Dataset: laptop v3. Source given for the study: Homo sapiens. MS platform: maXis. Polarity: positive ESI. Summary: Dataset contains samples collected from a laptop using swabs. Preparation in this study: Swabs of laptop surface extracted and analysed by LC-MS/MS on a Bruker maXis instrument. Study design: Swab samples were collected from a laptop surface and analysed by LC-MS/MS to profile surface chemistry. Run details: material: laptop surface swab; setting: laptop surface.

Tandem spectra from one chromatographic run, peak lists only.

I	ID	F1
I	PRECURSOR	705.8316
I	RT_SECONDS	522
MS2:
102.044   8.9
158.966   13.2
226.952   100.0
265.969   14.5
270.993   10.3
285.971   10.6
294.939   9.9
342.057   9.2
362.926   19.2
365.140   12.2
430.919   20.6
437.220   10.3
661.165   9.6
663.484   9.8
668.529   9.1
686.154   11.0
686.480   14.8
704.006   9.6

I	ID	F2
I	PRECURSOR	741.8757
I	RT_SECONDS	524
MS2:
129.996   17.6
158.960   25.8
226.953   93.6
265.961   100.0
269.966   17.6
294.941   34.2
313.038   18.3
362.920   24.4
401.945   20.3
430.917   24.1
469.918   30.2
537.905   35.3
582.397   21.7
674.480   18.3
703.015   19.7
725.169   19.3
740.032   18.6
740.192   23.7

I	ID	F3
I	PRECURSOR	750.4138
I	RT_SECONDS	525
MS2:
158.966   5.5
226.951   10.4
265.960   8.6
271.025   4.0
274.971   4.0
305.975   4.5
402.172   4.1
438.181   4.2
667.146   4.1
709.378   100.0
709.468   4.5
710.385   39.8
711.377   40.6
712.384   13.5
713.392   5.0
725.168   4.4

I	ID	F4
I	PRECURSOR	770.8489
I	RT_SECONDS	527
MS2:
158.963   24.3
197.975   10.9
226.951   100.0
227.952   17.5
265.961   20.4
362.928   77.6
388.849   11.5
430.279   11.3
430.916   60.1
447.906   11.1
498.901   12.8
504.872   11.7
744.694   10.9
745.201   11.9
745.525   14.4
745.856   12.1
749.674   10.9
767.852   12.1

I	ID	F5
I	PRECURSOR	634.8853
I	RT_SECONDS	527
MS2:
158.965   40.8
180.225   7.3
225.025   7.6
226.952   100.0
227.956   16.9
230.998   8.2
238.858   7.6
265.962   12.4
289.990   7.6
292.862   7.9
362.929   18.3
365.151   7.6
430.915   8.0
431.932   8.2
459.949   7.4
479.110   10.0
498.881   11.7
633.166   8.2

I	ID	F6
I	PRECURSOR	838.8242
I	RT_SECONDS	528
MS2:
129.989   10.0
158.964   30.2
188.026   9.1
197.983   13.3
200.960   12.4
218.934   9.4
226.952   100.0
227.953   16.8
239.033   10.7
265.965   17.7
294.934   11.9
362.926   21.2
397.167   10.1
430.918   20.1
435.032   9.1
469.920   15.0
814.844   9.3
836.943   9.3

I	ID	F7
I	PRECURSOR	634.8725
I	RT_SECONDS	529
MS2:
90.978   19.8
120.987   16.2
129.985   24.0
156.952   12.9
158.962   46.1
160.973   17.0
209.801   12.6
226.953   100.0
265.954   13.4
282.956   12.3
283.260   11.5
289.905   14.0
294.930   14.0
301.221   11.7
306.198   11.2
335.181   10.9
401.945   11.7
633.366   12.6

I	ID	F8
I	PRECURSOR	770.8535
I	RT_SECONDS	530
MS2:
172.875   10.5
226.952   100.0
228.953   11.2
265.959   19.4
325.223   8.8
362.923   37.7
401.932   11.2
402.942   9.4
427.873   8.8
430.918   52.2
498.900   15.1
566.886   9.7
668.961   8.7
680.401   9.7
745.172   8.7
766.560   8.8
768.361   8.7
768.499   14.1

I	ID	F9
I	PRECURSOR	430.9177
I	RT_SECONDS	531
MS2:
49.006   10.8
90.972   9.9
92.985   7.7
158.964   58.9
159.961   8.2
173.050   7.5
214.939   9.9
217.222   7.5
226.952   100.0
228.961   10.3
247.131   10.3
250.088   8.8
276.894   10.5
311.341   9.7
345.220   9.2
365.129   7.7
387.203   8.2
429.316   17.8

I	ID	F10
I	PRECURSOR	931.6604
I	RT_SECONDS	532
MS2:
158.965   38.4
226.955   74.6
299.691   22.7
304.974   23.6
389.845   23.6
392.823   23.6
430.920   32.7
469.926   42.8
537.909   21.4
624.842   21.4
634.872   32.7
635.866   34.9
635.911   21.8
660.802   26.6
667.074   23.1
721.612   21.4
929.725   29.2
931.657   100.0

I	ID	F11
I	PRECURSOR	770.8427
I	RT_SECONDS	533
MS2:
164.931   11.8
197.979   14.4
226.951   100.0
294.936   13.1
333.939   14.2
351.194   9.4
359.871   9.4
362.924   81.3
430.910   39.0
498.903   16.3
566.882   30.9
633.973   10.0
687.011   9.6
687.120   10.0
702.868   11.3
725.164   10.4
745.813   10.0
768.573   9.6

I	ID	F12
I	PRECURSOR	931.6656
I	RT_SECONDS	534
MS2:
129.987   26.7
174.999   21.8
179.066   20.0
226.954   100.0
265.972   26.7
401.934   30.7
422.892   20.0
430.924   34.2
469.939   20.5
488.928   20.0
556.841   21.3
595.879   21.8
605.905   31.6
622.878   20.5
741.866   30.2
837.341   23.6
927.754   28.9
931.653   86.3

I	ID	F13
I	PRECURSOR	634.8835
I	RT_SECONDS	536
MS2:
75.953   15.3
97.070   12.3
129.986   13.1
158.964   100.0
184.889   11.8
184.908   12.1
226.951   74.8
227.874   16.4
227.946   12.9
283.260   12.3
294.948   19.3
295.940   12.1
320.203   13.7
333.218   13.4
352.891   12.9
362.929   21.4
499.382   12.9
631.446   12.1

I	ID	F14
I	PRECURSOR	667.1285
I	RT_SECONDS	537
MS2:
153.109   14.8
158.961   39.3
226.952   57.4
237.912   13.4
311.295   27.6
311.931   13.6
362.924   23.1
430.909   19.8
498.896   13.4
647.446   15.6
648.119   18.1
664.487   13.6
665.390   14.8
665.442   18.4
665.456   13.4
665.476   15.3
665.582   17.6
667.132   100.0

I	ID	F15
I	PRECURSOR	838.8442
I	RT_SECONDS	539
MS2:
197.973   18.8
209.110   13.4
209.956   12.9
226.950   83.8
265.959   41.9
294.942   31.6
362.926   100.0
364.926   14.1
430.912   77.1
431.917   17.0
498.900   17.5
566.882   28.0
577.440   12.9
702.855   24.9
702.946   16.7
787.835   20.6
835.114   12.9
836.600   14.6

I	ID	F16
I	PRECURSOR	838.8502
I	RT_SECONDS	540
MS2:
158.966   21.4
226.951   100.0
265.961   31.9
294.940   39.2
333.951   12.3
359.206   13.4
362.924   36.6
425.482   14.3
430.913   91.4
430.974   14.5
431.910   11.7
498.904   42.7
566.887   31.5
571.073   14.1
639.933   11.9
702.854   18.5
820.210   13.4
822.359   12.3

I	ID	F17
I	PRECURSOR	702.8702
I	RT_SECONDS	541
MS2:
158.964   23.7
159.963   5.3
226.951   100.0
227.130   6.2
227.957   5.6
228.962   5.7
247.825   6.4
265.959   11.3
294.939   7.9
294.968   7.5
299.260   5.4
361.872   5.7
362.926   37.2
364.935   6.3
430.911   38.7
693.142   6.3
699.465   5.5
700.010   8.9

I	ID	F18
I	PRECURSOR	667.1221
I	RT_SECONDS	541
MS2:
62.091   15.6
154.898   13.0
175.033   13.0
218.919   12.4
226.953   99.7
281.155   13.0
283.265   21.6
284.268   23.9
294.931   13.8
310.205   14.1
311.291   23.1
362.924   13.5
365.149   14.7
398.892   15.3
528.195   15.3
629.957   16.1
641.353   12.7
667.128   100.0

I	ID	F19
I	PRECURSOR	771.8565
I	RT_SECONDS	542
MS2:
129.992   12.3
158.966   8.1
216.924   7.2
226.951   100.0
265.965   10.1
285.000   8.5
294.942   10.6
362.925   29.2
401.934   9.2
430.912   42.8
498.904   14.7
566.883   17.8
567.899   9.0
694.462   7.2
745.166   7.4
752.228   9.7
769.526   10.2
770.175   8.1

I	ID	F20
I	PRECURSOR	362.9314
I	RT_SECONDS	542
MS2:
99.987   32.8
152.053   37.0
158.964   88.2
159.967   49.6
166.985   40.3
189.049   36.1
226.952   100.0
227.946   31.9
235.199   35.3
254.129   39.5
290.183   32.8
297.131   38.6
304.196   31.9
328.209   35.3
354.365   38.6
356.359   33.6
359.655   36.1
361.236   62.2

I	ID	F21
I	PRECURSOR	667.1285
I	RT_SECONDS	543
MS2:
158.966   25.6
209.982   16.5
226.952   56.7
283.271   22.3
311.292   33.9
311.941   13.4
329.259   11.9
362.926   13.9
430.908   19.2
436.941   13.2
487.389   12.9
500.173   13.7
581.845   13.4
628.765   12.7
643.440   12.2
644.409   12.9
664.456   16.5
667.128   100.0

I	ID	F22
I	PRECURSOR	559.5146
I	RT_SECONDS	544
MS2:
133.027   10.6
162.937   11.1
198.998   15.2
199.127   14.7
218.090   9.5
237.103   13.3
260.194   11.1
263.984   10.6
266.987   9.0
285.954   10.6
288.191   12.0
328.746   9.5
331.170   13.3
389.240   10.1
391.271   24.7
452.342   10.9
557.499   14.1
559.513   100.0

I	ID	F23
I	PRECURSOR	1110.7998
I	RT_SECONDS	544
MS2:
226.949   100.0
227.953   15.2
265.967   15.2
277.711   14.1
294.936   16.9
304.978   17.1
333.962   14.3
352.992   15.2
362.927   63.5
363.929   20.5
430.910   78.1
477.196   14.3
566.903   16.0
573.133   14.3
634.866   15.5
635.900   17.4
732.657   14.9
1047.702   14.9

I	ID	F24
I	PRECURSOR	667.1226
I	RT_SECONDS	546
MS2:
136.009   19.0
158.965   21.7
226.950   100.0
226.980   21.7
265.962   26.0
311.294   20.8
312.318   16.6
362.921   17.8
430.919   18.1
498.912   29.0
628.106   22.4
647.440   16.0
647.799   16.0
648.098   16.6
663.098   16.3
664.563   18.7
665.555   26.0
667.128   84.6

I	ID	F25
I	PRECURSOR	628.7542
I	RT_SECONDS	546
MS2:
129.984   55.2
226.953   100.0
226.992   69.0
265.957   57.5
288.069   62.1
290.240   46.0
337.102   47.2
355.229   50.6
357.162   51.8
456.088   49.5
544.362   59.8
557.501   47.2
560.501   51.8
622.978   50.6
625.119   48.3
625.379   46.0
625.558   47.2
625.636   50.6

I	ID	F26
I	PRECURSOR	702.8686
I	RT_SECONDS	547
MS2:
158.963   21.1
188.984   6.5
203.067   6.6
226.238   6.9
226.951   100.0
265.967   10.3
283.223   9.4
294.941   12.2
329.172   7.2
362.925   40.1
363.932   6.5
365.186   6.4
378.336   6.8
410.235   7.2
420.892   12.2
430.916   43.2
698.860   8.3
700.529   8.7

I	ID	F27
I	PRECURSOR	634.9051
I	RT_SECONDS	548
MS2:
54.951   8.5
90.007   7.7
107.965   7.7
129.993   8.0
158.961   37.8
226.952   100.0
227.954   14.5
265.961   12.0
299.027   9.2
350.066   7.8
354.320   8.7
362.928   28.8
363.931   10.2
376.302   8.2
402.009   7.8
430.919   14.2
568.985   8.2
632.586   9.2

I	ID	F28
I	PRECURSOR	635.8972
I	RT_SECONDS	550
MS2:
69.957   7.8
90.992   6.1
94.049   5.8
129.134   5.6
129.988   6.7
158.968   26.6
160.968   5.7
197.970   8.4
226.951   100.0
228.948   5.6
265.963   8.3
294.947   8.2
304.964   8.2
362.928   13.0
430.917   16.9
431.923   7.2
498.897   7.3
634.297   5.7

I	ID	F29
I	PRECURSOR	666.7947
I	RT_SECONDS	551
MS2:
50.924   10.3
160.970   8.9
226.951   42.5
242.919   12.1
265.958   11.9
283.260   13.9
294.941   8.7
311.295   19.9
312.306   8.7
365.116   9.4
392.893   8.7
430.920   10.7
430.959   10.8
431.911   8.5
624.324   11.5
630.191   8.9
664.462   9.6
666.795   100.0

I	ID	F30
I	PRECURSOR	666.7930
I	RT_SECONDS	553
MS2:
158.963   31.2
158.981   8.7
174.008   7.6
222.953   8.8
226.951   71.3
227.971   10.5
283.284   7.6
311.291   12.4
337.098   12.0
362.929   15.9
430.919   9.6
487.169   7.2
493.267   8.2
631.894   9.9
648.118   9.0
663.433   7.2
663.474   10.5
666.794   100.0
